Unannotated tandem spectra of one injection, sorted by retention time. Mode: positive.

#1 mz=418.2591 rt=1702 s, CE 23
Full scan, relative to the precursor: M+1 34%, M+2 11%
mz,I (%)
87.9487,54
129.1228,50
202.0889,100
210.8381,68
259.9124,47

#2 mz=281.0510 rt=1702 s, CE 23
mz,I (%)
55.9828,36
150.1807,35
161.1946,38
246.9824,33
281.0519,100

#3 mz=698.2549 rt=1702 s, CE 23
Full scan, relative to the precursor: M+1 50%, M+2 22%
mz,I (%)
80.9479,70
82.9580,55
103.9953,58
221.0845,65
228.9624,100
239.0950,58
295.1015,75
295.9546,55
297.8676,70
438.2156,56
493.8788,55
631.6260,62

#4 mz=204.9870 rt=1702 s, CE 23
mz,I (%)
88.9781,19
155.9844,9
204.9869,100

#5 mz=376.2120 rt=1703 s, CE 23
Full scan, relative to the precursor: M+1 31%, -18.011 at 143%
mz,I (%)
88.9784,100
92.1016,86
108.8546,80
122.9357,93
158.0043,92
160.0519,85
194.1832,82
205.9821,86

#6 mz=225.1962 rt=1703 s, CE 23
mz,I (%)
139.0077,21
202.0657,33
225.1959,100

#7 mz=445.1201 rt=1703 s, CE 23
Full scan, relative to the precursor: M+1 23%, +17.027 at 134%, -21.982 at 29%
mz,I (%)
52.9373,100
75.9976,79
228.9692,93
359.0298,78

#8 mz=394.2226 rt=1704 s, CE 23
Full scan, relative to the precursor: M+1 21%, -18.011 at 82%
mz,I (%)
88.9781,70
136.8659,57
166.0124,60
202.0657,100
203.0714,57
238.1936,58
328.8689,55
386.7818,60

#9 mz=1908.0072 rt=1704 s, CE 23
mz,I (%)
150.9040,60
173.5063,60
191.2373,65
202.0889,100
231.8258,66
234.3304,57
271.0448,59
282.5075,57
294.8880,54
309.0989,64
315.3749,58
408.4590,59
438.2960,63
486.9993,58
597.0622,63
787.8033,58
912.6030,66

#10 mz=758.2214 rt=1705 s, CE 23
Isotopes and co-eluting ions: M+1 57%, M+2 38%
mz,I (%)
149.0452,17
167.0553,7
202.0891,9
221.0844,11
225.0428,11
228.9693,6
239.0960,23
281.0507,38
299.0617,100
341.0184,7
355.0699,43
359.0288,40
415.0374,45
429.0884,74
475.0041,7
503.1075,48
701.8328,6
758.2204,6

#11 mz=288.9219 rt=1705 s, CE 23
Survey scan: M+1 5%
mz,I (%)
63.0279,62
90.9766,68
202.0891,100
220.9348,85
228.9651,58

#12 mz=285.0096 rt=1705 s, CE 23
mz,I (%)
105.8552,76
119.0716,74
124.0606,88
154.1309,70
169.1291,76
246.0397,100
269.8193,86

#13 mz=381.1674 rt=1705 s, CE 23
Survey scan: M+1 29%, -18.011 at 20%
mz,I (%)
65.0497,5
83.9451,5
118.0318,6
228.9675,8
381.1672,100

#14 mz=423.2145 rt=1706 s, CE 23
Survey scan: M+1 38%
mz,I (%)
67.9937,12
75.0949,13
89.1206,11
92.9148,11
203.9841,11
228.9701,11
306.8559,11
423.2135,100

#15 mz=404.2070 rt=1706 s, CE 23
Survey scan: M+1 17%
mz,I (%)
52.0276,74
99.9723,78
133.8681,70
228.9576,99
228.9706,100
343.2993,78
385.4346,90

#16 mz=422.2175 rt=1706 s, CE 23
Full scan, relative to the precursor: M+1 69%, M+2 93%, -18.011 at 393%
mz,I (%)
54.9012,45
88.9783,52
97.9752,47
228.9627,100
261.7841,44
318.0523,51

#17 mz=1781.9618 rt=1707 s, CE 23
mz,I (%)
154.2596,54
189.2934,51
202.0890,100
228.9631,53
232.8142,60
275.9734,53
564.8692,50
633.9939,59
798.0514,65
897.8251,52
901.9125,61
936.8823,63
1443.3800,67

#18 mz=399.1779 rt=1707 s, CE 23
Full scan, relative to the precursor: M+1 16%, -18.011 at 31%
mz,I (%)
103.9613,2
152.8251,2
202.0775,13
214.7659,2
228.9606,4
228.9727,3
370.0385,2
399.1776,100

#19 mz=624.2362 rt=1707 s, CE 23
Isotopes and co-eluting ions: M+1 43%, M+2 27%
mz,I (%)
78.0808,14
202.0775,100
228.9674,32
235.8940,15
404.4452,15

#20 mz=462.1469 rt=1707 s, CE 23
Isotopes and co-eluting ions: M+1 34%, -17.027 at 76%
mz,I (%)
64.4214,18
70.7282,16
88.6094,14
92.7431,16
135.6798,17
139.3668,16
155.2400,17
202.0780,100
211.6370,15
280.4525,15

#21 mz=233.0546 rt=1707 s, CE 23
mz,I (%)
88.9784,22
202.0775,82
202.8885,11
228.9640,18
233.0543,100

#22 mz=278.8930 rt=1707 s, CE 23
mz,I (%)
202.0780,100
228.9633,20

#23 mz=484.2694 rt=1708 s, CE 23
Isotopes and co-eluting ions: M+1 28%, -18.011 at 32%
mz,I (%)
63.9372,14
155.8266,14
202.0778,100
228.9649,35
250.1959,14
290.8503,14
307.0727,15
417.0966,15
484.2742,24

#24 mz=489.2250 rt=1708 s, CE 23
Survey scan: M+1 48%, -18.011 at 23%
mz,I (%)
56.0059,6
88.9782,10
128.1105,8
144.1867,7
183.9601,8
202.0774,51
228.9642,11
299.8435,8
367.0470,8
454.4084,8
458.3646,8
489.2250,100

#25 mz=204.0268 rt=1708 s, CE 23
mz,I (%)
51.9683,12
59.9473,13
68.9652,12
88.9784,13
139.0511,13
143.8961,12
193.1396,11
202.0777,61
204.0270,100

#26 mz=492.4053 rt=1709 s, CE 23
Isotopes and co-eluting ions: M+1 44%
mz,I (%)
60.9341,14
202.0779,100
348.0553,15
450.8846,13

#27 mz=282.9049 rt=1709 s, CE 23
mz,I (%)
53.9144,17
86.0617,16
159.9555,16
176.8229,16
202.0773,100
203.0823,22
228.9554,30
228.9709,58

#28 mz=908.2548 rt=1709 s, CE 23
mz,I (%)
202.0776,100
228.9598,23
228.9723,31
777.2681,26

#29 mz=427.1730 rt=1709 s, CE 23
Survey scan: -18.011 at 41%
mz,I (%)
54.9677,19
57.0078,20
90.0954,17
95.1310,16
118.9180,21
128.0461,17
202.0774,100
216.9950,20
228.8266,19
228.9618,27
371.0612,18
383.2745,19
427.1744,86

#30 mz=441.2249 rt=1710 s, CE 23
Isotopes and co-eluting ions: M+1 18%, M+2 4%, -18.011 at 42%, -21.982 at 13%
mz,I (%)
53.9143,4
76.8988,5
88.9782,5
125.0734,4
140.0370,4
149.8664,4
195.9948,4
225.1280,5
279.9710,4
373.7442,4
379.3185,4
441.2246,100

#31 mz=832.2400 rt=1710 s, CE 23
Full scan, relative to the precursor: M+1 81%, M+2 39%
mz,I (%)
146.8356,10
195.1273,10
221.0846,17
221.8322,11
225.0434,12
228.9700,18
239.0950,23
278.0986,10
281.0503,13
299.0618,27
355.0698,100
359.0273,17
415.0383,15
418.9985,12
425.7013,10
429.0881,14
503.1056,16
670.4877,11

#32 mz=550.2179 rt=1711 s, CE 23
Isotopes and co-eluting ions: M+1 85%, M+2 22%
mz,I (%)
69.8964,29
172.1652,31
198.1580,28
228.9668,100

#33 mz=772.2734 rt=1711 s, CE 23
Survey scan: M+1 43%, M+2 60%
mz,I (%)
80.9480,100
232.8512,75
248.9303,57
372.9615,60
375.0318,61
621.5787,67

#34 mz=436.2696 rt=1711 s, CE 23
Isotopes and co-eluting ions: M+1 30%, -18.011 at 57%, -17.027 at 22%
mz,I (%)
51.9633,48
62.9311,44
153.0215,51
228.9682,100
253.9377,48

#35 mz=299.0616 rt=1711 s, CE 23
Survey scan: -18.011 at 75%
mz,I (%)
64.9445,56
99.9879,54
144.0249,60
148.8551,68
152.8241,62
172.8810,50
225.1275,100
236.2071,62
276.1998,67
292.3298,57

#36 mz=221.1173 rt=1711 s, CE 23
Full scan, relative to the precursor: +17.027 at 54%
mz,I (%)
90.9769,35
127.1316,7
158.2020,7
221.1172,100

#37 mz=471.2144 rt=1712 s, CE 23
mz,I (%)
65.9124,39
69.9758,36
112.9646,37
156.1388,38
331.1873,39
374.9110,36
388.2061,34
471.2138,100

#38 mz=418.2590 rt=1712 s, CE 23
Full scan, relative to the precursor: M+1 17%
mz,I (%)
52.9571,86
54.5116,87
60.4429,100
68.7933,82
73.1246,83
103.6636,94
113.3511,82
228.9595,94
230.8974,85
268.6501,92

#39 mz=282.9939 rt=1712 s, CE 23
mz,I (%)
75.9861,100
111.0403,84
140.8903,87
220.2726,91
233.1814,91

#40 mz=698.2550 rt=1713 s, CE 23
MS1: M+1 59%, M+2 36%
mz,I (%)
79.9877,74
200.1900,69
228.9671,100
267.2484,62
554.8389,82
606.6455,75

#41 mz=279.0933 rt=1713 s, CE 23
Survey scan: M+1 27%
mz,I (%)
76.9725,5
85.8790,6
110.1468,6
228.9709,19
279.0932,100

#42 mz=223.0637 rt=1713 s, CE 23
mz,I (%)
74.5337,18
78.1817,21
93.2304,20
97.5942,18
98.1844,20
133.9165,21
223.0633,100

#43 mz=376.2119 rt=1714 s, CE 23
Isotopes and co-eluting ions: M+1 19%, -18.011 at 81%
mz,I (%)
88.9780,69
107.8895,49
110.0682,51
141.1320,65
202.0659,64
202.0891,100
219.8127,50
247.8400,52

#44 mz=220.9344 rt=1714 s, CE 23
mz,I (%)
90.9768,100
185.8273,27

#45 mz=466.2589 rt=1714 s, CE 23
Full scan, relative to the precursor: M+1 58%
mz,I (%)
61.9343,46
88.9779,100
116.9600,52
129.9264,52
244.9813,59
335.0713,60
383.0912,46
415.9492,51

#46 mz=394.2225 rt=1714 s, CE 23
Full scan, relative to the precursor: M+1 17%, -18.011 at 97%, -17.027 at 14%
mz,I (%)
88.9784,98
136.0470,81
181.0937,83
313.7574,100
381.9286,84

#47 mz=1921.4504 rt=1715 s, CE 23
mz,I (%)
156.5263,29
191.7757,25
228.9571,94
228.9734,100
908.3059,30
1346.7438,27
1895.5160,31

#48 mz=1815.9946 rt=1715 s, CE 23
mz,I (%)
194.7811,57
202.0889,100
219.6837,48
250.2066,50
259.3723,58
275.2867,51
396.2406,52
680.8472,59
1022.6705,58
1285.0657,55

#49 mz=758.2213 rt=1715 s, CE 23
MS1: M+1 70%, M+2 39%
mz,I (%)
88.9781,9
92.1118,8
149.0450,8
167.0558,7
221.0842,22
225.0435,8
228.9653,12
239.0952,26
281.0506,32
299.0615,100
341.0186,19
355.0695,52
359.0291,34
415.0373,48
429.0878,76
448.3325,7
503.1072,65
707.5295,8

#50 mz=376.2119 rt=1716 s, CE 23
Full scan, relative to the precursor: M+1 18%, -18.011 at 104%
mz,I (%)
160.1938,66
213.2260,66
228.9609,100
266.8137,65

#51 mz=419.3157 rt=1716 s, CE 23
mz,I (%)
50.9331,83
174.1228,89
237.8855,100
278.1554,95

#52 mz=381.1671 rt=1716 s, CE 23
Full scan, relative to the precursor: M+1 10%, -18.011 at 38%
mz,I (%)
89.0700,5
128.8977,5
228.9647,9
354.9228,6
381.1671,100

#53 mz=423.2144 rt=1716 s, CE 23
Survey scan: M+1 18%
mz,I (%)
126.9735,9
136.0042,9
228.9592,10
251.0273,9
423.2147,100

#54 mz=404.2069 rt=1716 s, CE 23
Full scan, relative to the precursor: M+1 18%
mz,I (%)
63.0593,86
108.9757,89
128.0462,100
188.9670,74
278.8012,84
374.3695,93
377.2036,77

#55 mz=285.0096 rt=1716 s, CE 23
mz,I (%)
74.1029,92
212.2350,100

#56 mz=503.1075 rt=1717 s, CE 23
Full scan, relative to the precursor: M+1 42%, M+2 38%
mz,I (%)
157.9409,47
167.0556,59
228.9654,69
241.0922,44
281.0505,60
299.0613,100
359.0280,56
415.0377,98

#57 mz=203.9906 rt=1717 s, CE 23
mz,I (%)
50.0281,18
100.9595,15
203.9906,100

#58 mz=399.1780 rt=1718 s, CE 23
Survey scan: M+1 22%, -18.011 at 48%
mz,I (%)
186.0456,2
228.9655,6
315.9399,2
369.8410,2
399.1778,100

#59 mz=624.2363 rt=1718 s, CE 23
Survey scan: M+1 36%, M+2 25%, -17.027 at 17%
mz,I (%)
123.8992,47
146.9714,45
147.9033,50
205.0003,48
228.9570,53
228.9693,100
365.7596,51
403.6938,42
607.6580,50

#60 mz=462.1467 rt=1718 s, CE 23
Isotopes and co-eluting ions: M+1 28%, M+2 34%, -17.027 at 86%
mz,I (%)
73.0380,52
76.0143,62
98.9730,60
145.1878,49
202.0889,100
228.9642,96
237.0427,65
244.0294,58
254.8065,54
294.1092,65
446.6751,62

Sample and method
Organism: Homo sapiens
Instrument: Thermo Orbitrap Exploris 240
This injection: time: 48 hours post infection; material: cultured fibroblast cells; treatment: HCMV infection (TB40/E-GFP); strain: HFF-hTERT fibroblasts; sample source: Primary human fibroblast cells (HFF)
Data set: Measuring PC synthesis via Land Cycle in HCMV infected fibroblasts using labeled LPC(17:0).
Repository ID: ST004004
